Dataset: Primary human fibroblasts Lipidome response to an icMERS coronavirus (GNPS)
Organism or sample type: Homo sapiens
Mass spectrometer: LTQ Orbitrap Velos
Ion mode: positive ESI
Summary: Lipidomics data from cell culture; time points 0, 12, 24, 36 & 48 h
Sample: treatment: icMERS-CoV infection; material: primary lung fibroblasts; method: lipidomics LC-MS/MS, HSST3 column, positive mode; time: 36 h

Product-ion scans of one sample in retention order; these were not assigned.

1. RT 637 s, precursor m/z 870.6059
355.7155 218
586.5404 362
604.3125 217
605.4286 213
644.0095 229
685.8018 697
783.4500 272
803.7269 560
805.4294 467
817.9419 466
827.5867 236
835.5281 207
839.4738 243
840.4943 274
846.3242 339
852.6819 999
853.7458 442
862.0032 554

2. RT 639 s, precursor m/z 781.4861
390.3427 999
392.3122 441
433.3120 124
593.4007 119
625.7688 202
651.5936 128
717.2664 198
721.2784 428
723.2869 350
729.5764 156
745.5712 171
746.5667 348
748.9220 120
749.5463 244
751.6382 158
763.4410 748
764.5802 456
773.2469 540

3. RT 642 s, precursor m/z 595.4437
144.0892 999
204.0822 854
534.7890 55
535.4973 547
537.3899 105
549.4003 56
577.4332 181
578.3408 43

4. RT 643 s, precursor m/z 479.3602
308.1969 664
374.2432 443
392.2540 999

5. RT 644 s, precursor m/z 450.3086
308.1962 563
374.2436 364
392.2532 999
450.3043 67

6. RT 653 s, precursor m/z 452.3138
243.2469 47
317.2303 51
321.2677 40
340.3556 41
376.4108 46
392.3100 336
393.3105 999
394.3247 355
406.4414 56
411.3043 65
420.3257 77
421.3708 75
433.5103 48
434.3596 495
435.3400 534

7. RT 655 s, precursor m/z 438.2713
96.0808 93
298.2007 341
308.1959 150
309.1995 347
338.2320 999
375.2478 260
392.2499 67
393.2573 574

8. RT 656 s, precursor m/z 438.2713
298.2568 49
338.2871 195
392.3419 47
393.3277 306
420.4936 79
421.3338 999

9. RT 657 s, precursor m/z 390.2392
306.1941 999
307.1246 176
362.2444 54
372.2448 98

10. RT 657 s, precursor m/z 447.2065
165.0311 81
241.0622 34
297.1252 64
353.1877 457
391.1432 229
447.2054 999

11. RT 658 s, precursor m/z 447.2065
353.2479 618
391.2062 999
429.3481 105
431.1728 150

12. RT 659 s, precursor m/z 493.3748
102.1341 520
118.1168 87
380.4500 56
381.4035 60
392.2722 999
393.1775 102
417.4129 168
433.2716 187
435.4152 207
447.3699 66
448.4269 89
449.3694 48
457.3919 64
458.3547 65
461.3566 99
474.6798 62
475.3939 467
476.3012 194

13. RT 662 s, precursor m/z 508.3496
223.1345 159
421.2990 46
490.4452 190
491.3820 999

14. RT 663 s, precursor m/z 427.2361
101.0596 65
111.0440 120
123.0413 40
129.0545 106
140.1068 999
149.0594 52
181.0829 56
185.1163 93
203.1265 69
427.2304 212

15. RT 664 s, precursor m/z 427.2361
128.9836 95
140.1339 367
185.0889 194
269.2283 780
287.2184 212
295.3080 66
297.2361 95
315.3110 367
339.3187 95
353.3646 86
367.2579 301
369.3527 76
381.3969 139
391.3003 181
395.3656 146
408.1940 131
409.3235 752
410.4073 999

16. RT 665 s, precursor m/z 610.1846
149.0447 169
167.0553 50
221.0840 257
239.0945 159
281.0509 129
285.0094 276
299.0616 212
344.9757 45
355.0696 999
400.9845 110
415.0362 98
418.9947 67

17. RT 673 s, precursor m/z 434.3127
102.0506 297
321.1207 246
322.0394 181
322.9583 410
323.9899 221
325.0174 189
332.2197 397
350.2480 471
364.3715 122
374.2809 162
376.2523 662
378.2956 134
388.3268 151
398.3138 165
399.2826 151
415.6635 158
416.4173 999
417.2651 487

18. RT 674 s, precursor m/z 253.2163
111.0483 45
193.1507 67
195.1876 40
197.1282 68
207.2127 145
217.1855 230
221.1114 233
235.1485 999

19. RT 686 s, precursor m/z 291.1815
149.1691 44
151.1414 46
163.1820 51
169.1201 111
179.0211 198
191.1406 45
193.1198 70
217.0966 56
221.1737 358
231.2271 47
233.2313 54
235.0589 999
245.2590 110
249.1852 166
259.1429 49
263.2195 123
273.1811 781
274.0603 94

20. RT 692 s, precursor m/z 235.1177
97.0925 146
113.0537 41
118.1520 68
121.1553 41
135.0212 117
137.0347 68
149.1484 71
151.0596 144
161.0949 59
165.0498 265
175.1854 85
177.1990 93
179.0561 225
189.0858 112
193.1446 94
207.0710 100
217.1617 999

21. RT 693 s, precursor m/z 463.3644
349.3160 43
351.3592 42
375.3980 45
376.3391 588
403.3545 100
405.4169 137
407.3659 53
417.4272 42
427.4959 54
431.3914 92
444.6710 68
445.3961 660
446.2604 999
454.7987 163

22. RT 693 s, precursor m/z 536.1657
149.0446 508
167.0551 158
221.0837 110
223.0629 105
239.0943 66
281.0506 569
299.0612 999
326.9649 53
341.0172 89
344.9756 203
359.0277 161
415.0357 449

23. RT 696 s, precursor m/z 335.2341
265.1989 190
303.2265 258
317.2429 999
317.9122 62

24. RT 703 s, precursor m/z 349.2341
149.0623 152
181.1036 58
199.2355 428
209.1667 49
233.1695 57
247.1929 49
265.0983 69
273.3018 49
289.2388 49
291.2747 125
293.2626 51
303.2290 86
307.3424 55
313.3652 153
317.2991 65
321.3006 61
331.2813 999
332.3177 136

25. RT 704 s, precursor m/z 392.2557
306.1811 146
307.1842 454
308.1973 999
374.2433 564
392.2502 767

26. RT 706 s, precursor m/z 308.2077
140.1394 70
169.2162 41
207.1248 863
207.9516 125
222.2298 59
224.1255 547
225.1201 139
232.2345 88
250.3068 95
252.2235 139
262.3109 91
271.3029 161
273.2034 41
276.2862 111
280.2533 163
290.2628 999
291.2433 367
299.0939 63

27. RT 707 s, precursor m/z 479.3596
366.3159 69
367.2888 51
392.3134 999
419.3518 67
421.3343 65
447.2747 42
461.4005 230
462.4393 57

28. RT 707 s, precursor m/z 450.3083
99.0442 48
123.0797 53
140.1069 65
164.1068 63
239.1065 55
260.9923 68
265.1547 64
282.1813 53
306.1796 86
308.1962 549
348.2275 542
366.2390 796
374.2433 383
376.2515 51
377.2599 152
392.2532 999
432.2805 228
432.3548 53

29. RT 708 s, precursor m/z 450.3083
348.3324 199
366.2873 40
376.3296 75
377.3351 74
390.3138 54
391.3910 47
392.2906 999
393.3644 54
394.1572 51
408.2804 41
415.2890 43
431.8232 84
432.4370 477
433.3687 87

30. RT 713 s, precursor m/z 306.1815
149.0889 95
193.1924 83
194.1060 64
222.0580 492
223.0970 839
231.2184 69
232.2578 56
243.2796 80
246.1903 69
248.2076 70
250.2144 156
260.1720 123
264.1769 66
270.2940 88
274.2980 137
287.3200 196
288.2140 999
289.1886 316

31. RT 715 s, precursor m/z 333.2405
149.0594 80
195.2479 49
205.2267 46
211.1986 81
233.1816 48
245.1091 42
255.1907 136
259.2282 52
263.2750 108
273.2527 232
275.1375 54
277.2396 108
287.2578 90
291.2754 76
297.2031 71
301.1925 47
315.1979 999
316.1634 114

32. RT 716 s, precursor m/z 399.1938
283.1086 42
287.0675 241
343.1300 999
399.1900 41

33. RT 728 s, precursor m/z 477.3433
102.1139 87
365.3177 57
376.3747 51
390.2887 999
417.2101 57
419.4151 52
445.3610 93
459.3846 300
460.3437 136
468.9865 44

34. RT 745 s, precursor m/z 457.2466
253.2111 94
265.2295 93
325.3620 124
334.6964 86
355.3875 87
369.2423 116
381.3999 101
397.3128 421
399.3471 217
401.3829 227
411.3510 115
412.4179 107
413.3124 88
421.4021 105
425.3593 269
438.7005 197
439.4113 999
440.3483 538

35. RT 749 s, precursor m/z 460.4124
140.1433 128
321.2760 59
347.2915 23
348.2869 102
460.4114 999

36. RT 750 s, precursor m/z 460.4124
140.0727 90
321.2993 292
347.2986 62
348.3215 999

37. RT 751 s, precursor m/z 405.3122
155.1488 47
169.1279 298
170.1310 999
265.2438 265
331.2475 40
347.3905 56
349.1678 321
369.3449 43
373.2900 42
387.3396 380
388.2491 60
396.8315 109

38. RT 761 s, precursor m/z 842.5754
90.0631 131
121.0647 178
131.0701 108
133.0858 999
134.0892 257
147.0803 162
148.0834 65
149.0955 67
165.0907 159
175.0959 65
177.1118 194
227.2003 94
233.1897 377
234.1930 299
235.1967 82
277.2161 433
278.2192 362
279.2224 173

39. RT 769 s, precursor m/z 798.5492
90.0631 106
121.0647 180
131.0702 107
133.0858 999
134.0892 261
147.0802 149
148.0837 76
149.0959 71
165.0906 171
166.0942 80
177.1117 183
227.2002 117
233.1896 362
234.1929 291
235.1963 99
277.2161 424
278.2192 389
279.2223 165

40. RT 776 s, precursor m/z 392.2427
306.1808 245
307.1841 711
308.1864 999
392.2439 520

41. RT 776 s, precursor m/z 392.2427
306.2083 305
307.2129 999
308.2052 673
309.1880 95
363.2692 68
374.2958 170

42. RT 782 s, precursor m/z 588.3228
133.0647 82
135.0803 504
136.0837 262
137.0867 41
173.0958 42
285.1483 122
286.1517 192
287.1543 121
325.1794 94
326.1827 195
327.1859 150
420.2239 41
421.2273 65
571.2952 999

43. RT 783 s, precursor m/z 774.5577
101.0597 999

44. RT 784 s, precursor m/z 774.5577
217.0845 110
275.1156 86
333.1217 55
757.5487 999

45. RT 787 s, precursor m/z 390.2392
306.2376 999
307.1802 199
362.3003 56

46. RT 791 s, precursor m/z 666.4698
90.0630 123
121.0647 195
133.0858 999
134.0891 289
165.0907 227
166.0940 112
177.1118 207
233.1894 254
234.1931 256
235.1963 106
277.2160 370
278.2193 411
279.2223 256
480.3132 125
498.3248 138
564.3730 478
582.3827 445
648.4280 116

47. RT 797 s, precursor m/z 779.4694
227.2868 146
592.7379 135
594.6660 207
607.4152 142
691.6194 333
694.3704 245
705.5950 131
717.3979 133
719.4634 142
721.6740 184
735.6827 293
736.6459 149
741.8452 141
747.6476 224
761.6290 999
762.6510 360
770.6328 217
771.2902 145

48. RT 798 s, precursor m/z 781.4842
390.3291 183
392.3130 168
651.5491 172
681.5203 184
693.7501 184
694.5895 511
705.7427 152
718.5818 207
721.5372 158
722.7755 177
723.5902 189
736.4250 169
737.5054 167
745.5695 282
746.4662 233
763.7631 999
764.5502 831
772.5361 212

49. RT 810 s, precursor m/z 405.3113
155.1580 51
169.1049 300
170.1191 999
292.2084 58
387.3084 146

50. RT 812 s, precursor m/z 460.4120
140.0867 76
227.2215 69
321.2723 268
347.3225 78
348.3098 999
403.2443 72
404.2406 420
442.4035 75
443.3433 76

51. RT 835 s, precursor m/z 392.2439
306.1808 150
307.1841 461
308.1864 525
364.2496 24
392.2443 999

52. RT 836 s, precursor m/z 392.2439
306.2577 296
307.2339 999
308.2309 429
309.1853 60
363.3115 58
374.3172 90

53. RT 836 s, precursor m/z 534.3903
90.0631 160
121.0647 186
133.0858 999
134.0891 413
135.0900 136
165.0908 330
166.0944 175
177.1117 227
178.1154 153
209.1168 161
210.1198 144
233.1893 141
277.2157 302
278.2190 382
279.2225 410
404.2357 356
405.2374 538
517.3633 540

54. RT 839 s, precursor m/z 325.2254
137.1209 40
149.0197 87
161.0755 175
203.1779 105
265.0976 67
267.2489 85
269.0506 71
279.2346 68
289.2461 148
293.3414 54
306.3552 70
307.2598 999

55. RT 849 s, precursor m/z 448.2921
92.0294 43
97.0643 63
99.0442 46
133.0857 269
140.1430 47
167.1046 54
177.1125 75
196.7843 47
206.1830 41
210.1481 123
227.2002 999
279.2285 168
279.2654 46
280.2546 41
291.1964 57
306.1817 71
390.2415 151

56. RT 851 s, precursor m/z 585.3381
216.0876 492
298.2015 76
371.2163 999
372.0822 42
453.3170 62
538.4117 116

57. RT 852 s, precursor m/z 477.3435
390.2468 999
459.3784 173
460.2765 98

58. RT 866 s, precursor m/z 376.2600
293.2463 260
302.2365 117
316.2805 50
318.2393 44
340.2594 80
341.3127 62
357.1991 76
358.2983 999
359.1672 180

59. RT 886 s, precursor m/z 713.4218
123.1168 128
159.0650 46
216.1227 999
242.1383 59
298.2010 190
499.3009 166
713.4215 329

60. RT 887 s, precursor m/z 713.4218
158.9879 40
216.0736 873
298.1877 510
416.2389 160
499.3507 999
538.4399 85
581.4554 539
